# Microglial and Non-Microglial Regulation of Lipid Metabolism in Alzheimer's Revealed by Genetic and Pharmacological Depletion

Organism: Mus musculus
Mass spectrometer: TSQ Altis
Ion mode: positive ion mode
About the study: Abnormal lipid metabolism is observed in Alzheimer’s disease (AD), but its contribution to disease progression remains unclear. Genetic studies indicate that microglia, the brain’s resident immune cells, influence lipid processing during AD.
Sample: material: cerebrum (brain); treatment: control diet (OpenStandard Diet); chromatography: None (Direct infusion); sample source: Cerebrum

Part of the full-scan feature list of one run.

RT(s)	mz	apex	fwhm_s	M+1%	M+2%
346	884.4	1.7e5	6	-	-
346	995.5	1.7e5	7	-	-
347	872.2	1.8e5	8	-	-
347	876.3	1.8e5	10	-	-
347	608.9	1.5e5	8	-	-
348	962.9	2.0e5	10	-	-
349	947.7	2.0e5	85	-	-
349	640.5	1.6e5	22	-	-
349	948.1	1.7e5	8	-	-
349	892.1	1.4e5	6	-	-
350	706.9	1.2e5	6	-	-
352	636.5	1.8e5	6	-	-
352	612.0	1.6e5	11	-	-
353	702.2	1.8e5	6	-	-
354	962.1	1.9e5	15	-	-
354	996.2	1.7e5	4	-	-
354	893.5	1.7e5	10	-	-
354	931.1	1.7e5	7	-	-
354	698.0	1.7e5	6	-	-
355	610.8	1.8e5	10	-	-
355	635.7	1.8e5	6	-	-
355	884.3	1.6e5	6	-	-
355	634.2	1.4e5	5	-	-
356	960.1	2.0e5	16	-	-
356	994.5	1.8e5	14	-	-
356	922.1	1.3e5	6	-	-
357	635.1	1.8e5	6	-	-
357	889.2	1.6e5	18	-	-
358	664.9	1.9e5	6	-	-
358	713.2	1.5e5	4	-	-
358	933.1	2.0e5	13	-	-
359	607.4	1.9e5	57	-	-
360	946.2	2.0e5	11	-	-
360	982.2	1.9e5	29	-	-
360	625.7	1.9e5	15	-	-
360	990.0	1.8e5	14	-	-
360	869.1	1.7e5	10	-	-
360	640.6	1.6e5	17	-	-
361	932.2	1.9e5	10	-	-
361	902.0	1.8e5	10	-	-
